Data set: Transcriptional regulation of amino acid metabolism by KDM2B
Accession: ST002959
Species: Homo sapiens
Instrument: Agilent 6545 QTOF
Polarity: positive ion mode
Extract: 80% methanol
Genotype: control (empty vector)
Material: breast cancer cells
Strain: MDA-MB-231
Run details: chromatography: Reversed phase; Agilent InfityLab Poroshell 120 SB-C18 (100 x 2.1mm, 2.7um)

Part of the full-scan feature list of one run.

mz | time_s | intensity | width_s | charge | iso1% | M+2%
615.4124 | 1057 | 3.3e5 | 27 | - | - | -
433.4431 | 1057 | 2.9e5 | 23 | - | - | -
645.5106 | 1057 | 2.6e5 | 14 | - | - | -
297.2413 | 1057 | 2.3e5 | 6 | - | - | -
374.3680 | 1057 | 1.9e5 | 12 | - | - | -
262.9157 | 1057 | 1.8e5 | 11 | - | - | -
125.9844 | 1057 | 1.7e5 | 13 | - | - | -
534.4355 | 1057 | 1.4e6 | 19 | 1 | 37 | -
299.2568 | 1057 | 5.0e5 | 6 | - | - | -
566.4780 | 1057 | 3.9e5 | 42 | - | - | -
450.4126 | 1057 | 3.6e5 | 47 | - | - | -
195.0148 | 1057 | 2.9e5 | 6 | - | - | -
162.0054 | 1057 | 2.5e5 | 9 | - | - | -
946.8724 | 1057 | 2.3e5 | 6 | - | - | -
583.4910 | 1057 | 2.2e5 | 18 | - | - | -
194.1533 | 1057 | 2.1e5 | 3 | - | - | -
271.2259 | 1057 | 2.1e5 | 6 | - | - | -
394.3507 | 1058 | 1.2e6 | 10 | - | - | -
453.4111 | 1058 | 8.7e5 | 62 | - | - | -
395.4052 | 1058 | 8.7e5 | 4 | - | - | -
734.7536 | 1058 | 7.1e5 | 8 | 1 | 65 | 29
415.4135 | 1058 | 5.2e5 | 12 | - | - | -
658.5239 | 1058 | 3.6e5 | 6 | - | - | -
557.4753 | 1058 | 2.6e5 | 22 | - | - | -
810.8202 | 1058 | 2.4e5 | 9 | - | - | -
475.4137 | 1058 | 2.0e5 | 6 | - | - | -
745.7081 | 1058 | 1.9e5 | 4 | - | - | -
763.3348 | 1058 | 1.8e5 | 6 | - | - | -
432.4499 | 1059 | 1.2e6 | 54 | - | - | -
327.2994 | 1059 | 3.8e5 | 4 | - | - | -
386.3511 | 1059 | 3.5e5 | 8 | - | - | -
169.0855 | 1059 | 3.1e5 | 9 | - | - | -
572.5311 | 1059 | 3.1e5 | 5 | - | - | -
578.4128 | 1059 | 3.0e5 | 8 | - | - | -
313.1429 | 1059 | 2.5e5 | 14 | - | - | -
509.3193 | 1059 | 8.0e5 | 8 | 1 | 41 | -
515.4471 | 1059 | 6.7e5 | 10 | - | - | -
466.4513 | 1059 | 3.6e5 | 6 | - | - | -
497.4737 | 1059 | 3.5e5 | 16 | - | - | -
288.1951 | 1059 | 2.2e5 | 3 | - | - | -
